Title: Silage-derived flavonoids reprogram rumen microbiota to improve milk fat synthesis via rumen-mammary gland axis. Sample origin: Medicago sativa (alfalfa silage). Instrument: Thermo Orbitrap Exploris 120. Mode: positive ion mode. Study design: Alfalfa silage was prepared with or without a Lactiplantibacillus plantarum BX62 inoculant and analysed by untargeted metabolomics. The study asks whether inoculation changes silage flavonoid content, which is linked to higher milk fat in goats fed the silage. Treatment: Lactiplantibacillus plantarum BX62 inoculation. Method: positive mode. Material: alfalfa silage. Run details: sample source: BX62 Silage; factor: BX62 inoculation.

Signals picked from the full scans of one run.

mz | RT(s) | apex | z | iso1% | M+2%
362.2537 | 201 | 7.1e6 | 1 | 22 | -
448.3065 | 201 | 6.4e6 | 1 | 30 | -
251.1636 | 201 | 5.0e6 | 1 | 12 | -
509.1443 | 201 | 3.9e6 | 1 | 30 | -
450.2272 | 201 | 3.6e6 | 1 | 25 | -
630.2813 | 201 | 3.5e6 | 1 | 46 | -
446.2908 | 201 | 2.8e6 | 1 | 29 | -
769.1611 | 201 | 1.9e6 | 1 | 41 | -
294.1922 | 201 | 1.6e6 | - | - | -
541.1893 | 201 | 4.5e6 | 1 | 23 | -
536.2337 | 201 | 3.4e6 | 1 | 27 | -
265.1041 | 201 | 2.1e6 | - | - | -
557.1632 | 201 | 1.9e6 | - | - | -
337.0682 | 201 | 1.6e6 | - | - | -
287.1252 | 202 | 9.0e6 | 1 | 17 | -
229.1221 | 202 | 2.9e6 | - | - | -
221.1534 | 202 | 2.3e6 | - | - | -
265.1429 | 202 | 2.2e6 | - | - | -
303.0990 | 202 | 1.9e6 | - | - | -
201.1272 | 202 | 1.3e6 | - | - | -
488.3039 | 202 | 1.3e6 | - | - | -
1105.5419 | 202 | 5.2e6 | 1 | 56 | 30
251.1259 | 202 | 5.0e6 | 1 | 13 | -
412.2693 | 202 | 4.7e6 | 1 | 24 | -
305.2474 | 202 | 3.8e6 | - | - | -
501.1963 | 202 | 2.5e6 | 1 | 23 | -
233.1534 | 202 | 2.5e6 | 1 | 21 | -
622.2531 | 202 | 2.2e6 | 1 | 40 | -
325.1627 | 202 | 2.1e6 | - | - | -
167.1428 | 202 | 1.7e6 | - | - | -
535.1084 | 202 | 1.6e6 | - | - | -
598.2555 | 202 | 1.5e6 | - | - | -
1127.5239 | 202 | 1.4e6 | 1 | 77 | 36
480.3530 | 202 | 1.2e6 | - | - | -
149.1323 | 203 | 4.3e6 | 1 | 16 | -
272.2219 | 203 | 3.1e6 | - | - | -
293.1512 | 203 | 3.0e6 | - | - | -
332.2794 | 203 | 2.8e6 | 1 | 19 | -
289.2525 | 203 | 2.7e6 | - | - | -
201.1636 | 203 | 2.6e6 | - | - | -
364.1978 | 203 | 2.6e6 | - | - | -
253.1782 | 203 | 2.5e6 | - | - | -
213.1847 | 203 | 2.0e6 | - | - | -
82.5370 | 203 | 2.0e6 | - | - | -
679.2971 | 203 | 1.9e6 | 1 | 45 | -
215.0701 | 203 | 1.5e6 | - | - | -
291.1565 | 203 | 1.3e6 | - | - | -
310.2092 | 203 | 3.6e6 | - | - | -
829.1819 | 203 | 2.2e6 | 1 | 49 | -
471.3469 | 203 | 1.9e6 | - | - | -
355.1722 | 203 | 1.7e6 | - | - | -
111.0201 | 203 | 1.6e6 | - | - | -
257.0806 | 203 | 1.5e6 | - | - | -
959.4833 | 203 | 7.9e6 | 1 | 49 | 21
661.2866 | 203 | 4.0e6 | 1 | 38 | -
378.2637 | 203 | 2.1e6 | - | - | -
981.4659 | 203 | 1.8e6 | 1 | 61 | -
1121.5744 | 203 | 1.5e6 | 1 | 65 | -
442.3163 | 204 | 7.9e6 | 1 | 25 | -
283.1516 | 204 | 1.3e6 | - | - | -
644.2968 | 204 | 1.2e6 | 1 | 45 | -
233.1745 | 204 | 2.7e6 | - | - | -
286.1647 | 204 | 1.8e6 | - | - | -
378.3213 | 204 | 1.5e6 | - | - | -
405.1180 | 204 | 1.4e6 | - | - | -
197.1534 | 204 | 1.3e6 | - | - | -
255.1565 | 204 | 8.7e6 | 1 | 12 | -
333.0603 | 204 | 7.8e6 | 1 | 19 | -
85.0758 | 204 | 6.0e6 | - | - | -
233.1170 | 204 | 3.3e6 | - | - | -
307.0942 | 204 | 2.5e6 | - | - | -
379.2454 | 205 | 5.4e6 | 1 | 25 | -
1091.5632 | 205 | 3.8e6 | 1 | 56 | 19
405.2384 | 205 | 2.0e6 | - | - | -
247.1690 | 205 | 2.0e6 | - | - | -
378.1943 | 205 | 1.8e6 | - | - | -
323.1829 | 205 | 7.0e6 | 1 | 16 | -
253.1411 | 205 | 6.1e6 | 1 | 15 | -
440.3005 | 205 | 1.8e6 | - | - | -
376.1786 | 205 | 1.6e6 | - | - | -
556.2033 | 205 | 1.3e6 | - | - | -
561.1580 | 205 | 1.3e6 | - | - | -
293.2109 | 206 | 7.1e6 | 1 | 21 | -
287.0912 | 206 | 6.6e6 | 1 | 19 | -
269.1745 | 206 | 4.4e6 | 1 | 20 | -
394.2567 | 206 | 4.1e6 | 1 | 23 | -
476.3010 | 206 | 3.8e6 | 1 | 30 | -
406.2441 | 206 | 1.4e6 | - | - | -
345.0967 | 206 | 1.3e6 | - | - | -
82.0650 | 206 | 7.4e6 | - | - | -
209.1171 | 206 | 7.0e6 | 1 | 13 | -
265.0835 | 206 | 5.4e6 | 1 | 13 | -
269.1365 | 206 | 4.1e6 | 1 | 10 | -
385.1986 | 206 | 3.1e6 | 1 | 18 | -
647.2708 | 206 | 2.6e6 | 1 | 33 | -
109.0646 | 206 | 2.2e6 | - | - | -
181.1221 | 206 | 2.1e6 | - | - | -
372.2744 | 206 | 2.0e6 | - | - | -
483.1472 | 206 | 1.8e6 | - | - | -
244.1541 | 206 | 1.8e6 | - | - | -
